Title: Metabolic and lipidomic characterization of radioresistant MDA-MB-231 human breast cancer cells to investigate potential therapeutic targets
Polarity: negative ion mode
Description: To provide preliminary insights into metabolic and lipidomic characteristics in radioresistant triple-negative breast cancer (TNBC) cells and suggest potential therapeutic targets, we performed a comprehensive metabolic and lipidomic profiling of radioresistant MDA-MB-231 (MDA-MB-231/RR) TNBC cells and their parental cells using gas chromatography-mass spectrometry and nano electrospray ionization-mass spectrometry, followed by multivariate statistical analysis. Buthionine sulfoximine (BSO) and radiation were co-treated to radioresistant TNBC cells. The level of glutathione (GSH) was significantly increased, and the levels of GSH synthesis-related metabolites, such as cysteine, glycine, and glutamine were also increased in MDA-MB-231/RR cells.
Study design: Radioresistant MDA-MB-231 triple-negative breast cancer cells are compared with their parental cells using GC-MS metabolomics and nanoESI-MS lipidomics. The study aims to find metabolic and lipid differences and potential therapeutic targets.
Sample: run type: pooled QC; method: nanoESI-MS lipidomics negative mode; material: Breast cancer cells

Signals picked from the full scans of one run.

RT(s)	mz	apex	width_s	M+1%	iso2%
61	1085.3	2.2e3	2	92	-
61	1069.8	2.2e3	3	74	-
61	746.6	2.1e3	1	-	-
61	1060.2	1.9e3	2	-	-
61	722.6	1.9e3	1	-	-
61	581.4	1.8e3	1	-	-
61	821.6	1.8e3	2	-	-
61	845.2	1.8e3	1	-	-
61	599.4	1.7e3	1	-	-
61	742.5	1.7e3	2	-	-
61	643.1	1.6e3	2	-	-
61	592.2	4.1e3	0	-	-
61	718.6	4.1e3	2	-	-
61	596.7	3.7e3	1	-	-
61	552.4	3.6e3	1	-	-
61	831.9	3.6e3	1	69	-
61	833.8	3.4e3	2	-	-
61	1068.3	3.4e3	2	75	-
61	806.5	3.4e3	1	-	-
61	810.9	3.3e3	2	-	-
61	1064.2	3.3e3	1	-	-
61	762.5	3.3e3	2	-	-
61	861.6	3.3e3	2	-	-
61	1041.8	3.0e3	2	91	-
61	836.6	3.0e3	1	-	-
61	550.6	2.9e3	5	-	-
61	1038.2	2.8e3	3	-	-
61	1036.8	2.8e3	1	-	-
61	1041.4	2.8e3	1	99	-
61	630.5	2.8e3	5	-	-
61	640.3	2.7e3	7	-	-
61	577.2	2.6e3	4	-	-
61	1064.7	2.6e3	3	-	-
61	605.2	2.5e3	7	-	-
61	745.7	2.5e3	2	-	-
61	626.2	2.5e3	3	-	-
61	1069.2	2.4e3	2	-	-
61	772.6	2.3e3	1	-	-
61	598.7	2.3e3	1	-	-
61	540.3	2.3e3	2	-	-
61	1087.7	2.2e3	2	-	-
61	598.6	2.2e3	3	-	-
61	1060.9	2.2e3	2	-	-
61	1041.2	2.2e3	3	-	-
61	721.6	2.2e3	2	-	-
61	889.6	2.0e3	2	-	-
61	1089.5	2.0e3	2	-	-
61	1083.8	2.0e3	2	85	-
61	642.7	2.0e3	1	-	-
61	845.5	2.0e3	1	-	-
61	1012.8	1.9e3	1	-	-
61	883.7	1.8e3	2	-	-
61	802.7	1.8e3	1	-	-
61	814.4	1.7e3	2	-	-
61	548.2	1.7e3	1	-	-
61	1029.7	1.7e3	2	90	-
61	1112.2	1.6e3	1	-	-
61	1029.2	1.6e3	1	91	-
61	723.5	1.6e3	0	-	-
61	837.6	3.0e3	2	70	-
61	778.6	2.4e3	4	-	-
75	582.6	3.2e3	1	-	-
75	561.6	3.0e3	1	-	-
75	607.1	3.0e3	1	-	-
75	539.5	1.9e3	1	-	-
75	580.3	1.6e3	1	-	-
75	561.9	4.7e3	1	-	-
75	615.6	4.7e3	1	55	-
75	630.7	4.5e3	1	53	-
75	560.7	4.3e3	1	-	-
75	568.2	4.3e3	1	46	25
75	538.8	4.3e3	1	43	-
75	509.0	4.3e3	1	53	-
75	557.3	4.2e3	1	-	-
75	560.4	4.1e3	1	-	-
75	616.0	4.0e3	1	-	-
75	806.6	4.0e3	1	-	-
75	632.7	4.0e3	1	56	-
75	759.2	3.8e3	1	-	-
75	631.8	3.7e3	1	-	-
75	509.4	3.7e3	1	41	29
75	616.3	3.6e3	1	-	-
75	578.1	3.6e3	1	49	-
75	831.7	3.6e3	1	71	-
75	578.4	3.3e3	1	58	-
75	831.4	3.3e3	1	82	-
75	591.4	3.3e3	1	53	-
75	593.7	3.2e3	1	-	-
75	1065.3	3.2e3	1	69	-
75	577.8	3.2e3	1	55	-
75	612.6	3.2e3	1	-	-
75	591.1	3.2e3	1	-	-
75	592.1	3.2e3	1	-	-
75	581.0	3.1e3	1	-	-
75	604.9	3.0e3	1	62	-
75	632.1	2.9e3	1	-	-
75	548.9	2.9e3	1	41	-
75	557.8	2.9e3	1	-	-
75	615.0	2.9e3	1	-	-
75	580.0	2.8e3	1	-	-
75	634.6	2.8e3	1	50	-
75	615.3	2.8e3	1	-	-
75	581.9	2.8e3	1	-	-
75	617.2	2.7e3	1	39	-
75	1063.9	2.7e3	1	102	-
75	634.1	2.7e3	1	-	-
75	783.7	2.6e3	1	-	-
75	1064.2	2.6e3	1	104	-
75	633.6	2.6e3	1	-	-
75	1039.3	2.5e3	1	80	-
75	550.2	2.5e3	1	-	-
75	834.4	2.5e3	1	84	-
75	618.1	2.5e3	1	53	-
75	640.2	2.5e3	1	66	-
75	1087.5	2.4e3	1	66	-
75	551.2	2.4e3	1	-	-
75	533.1	2.4e3	1	-	-
75	634.9	2.3e3	1	60	-
75	630.1	2.3e3	1	-	-
75	580.5	2.3e3	1	-	-
75	549.9	2.2e3	1	-	-
75	642.0	2.2e3	1	62	-
75	1036.7	2.2e3	1	88	-
75	1063.2	2.2e3	1	-	-
75	1086.8	2.1e3	1	-	-
75	614.5	2.1e3	1	-	-
75	591.0	2.1e3	1	-	-
75	613.7	2.1e3	1	-	-
75	550.9	2.1e3	1	-	-
75	590.8	2.0e3	1	-	-
75	626.0	2.0e3	1	64	-
75	1040.2	2.0e3	1	77	-
75	576.1	2.0e3	1	-	-
75	601.0	1.9e3	1	62	-
75	599.9	1.9e3	1	53	-
75	555.1	1.9e3	0	-	-
75	597.1	1.9e3	1	-	-
75	605.6	1.9e3	1	-	-
75	629.8	1.9e3	1	-	-
75	597.4	1.8e3	1	-	-
75	507.3	1.8e3	1	-	-
75	636.7	1.8e3	1	-	-
75	747.3	1.8e3	1	-	-
75	1061.3	1.8e3	1	104	-
75	617.8	1.8e3	1	-	-
75	598.4	1.7e3	1	-	-
75	657.9	1.7e3	1	-	-
75	1083.2	1.7e3	1	-	-
75	599.1	1.7e3	1	-	-
75	643.0	1.6e3	1	-	-
75	639.0	1.6e3	1	-	-
75	510.0	1.6e3	1	-	-
76	784.8	4.2e3	1	-	-
76	559.2	4.1e3	1	-	-
76	784.5	4.1e3	1	-	-
76	784.2	4.0e3	1	-	-
76	566.9	4.0e3	1	-	-
76	536.4	3.9e3	1	-	-
76	757.7	3.8e3	1	72	-
76	758.2	3.8e3	1	-	-
76	789.4	3.7e3	1	65	25
76	863.6	3.7e3	1	48	-
76	806.0	3.6e3	1	-	-
76	886.5	3.5e3	1	41	-
76	588.9	3.3e3	1	-	-
76	747.6	3.2e3	1	67	-
76	784.0	3.2e3	1	-	-
76	887.6	3.2e3	1	61	-
76	805.6	3.2e3	1	-	-
76	582.2	3.1e3	1	-	-
76	587.6	2.9e3	1	-	-
76	596.4	2.9e3	1	-	-
76	596.1	2.9e3	1	37	-
76	1065.6	2.8e3	1	96	-
76	818.4	2.8e3	1	76	-
76	790.3	2.8e3	1	34	-
76	1067.6	2.7e3	1	66	-
76	831.1	2.7e3	1	81	-
76	511.1	2.7e3	1	51	-
76	833.7	2.7e3	1	79	-
76	835.7	2.7e3	1	70	-
76	806.3	2.7e3	1	-	-
76	558.4	2.7e3	2	-	-
76	1063.5	2.7e3	1	94	-
76	595.6	2.6e3	1	40	-
76	783.5	2.6e3	1	-	-
76	592.3	2.6e3	1	-	-
76	568.0	2.6e3	1	38	-
76	508.7	2.6e3	1	-	-
76	1066.6	2.5e3	1	-	-
76	633.1	2.5e3	1	-	-
76	635.1	2.5e3	1	62	-
76	589.8	2.4e3	1	-	-
76	632.5	2.4e3	1	-	-
76	580.8	2.4e3	1	-	-
76	588.4	2.4e3	1	-	-
76	833.3	2.4e3	1	81	-
76	590.2	2.4e3	1	-	-
76	639.7	2.3e3	1	44	-
76	593.4	2.3e3	1	-	-
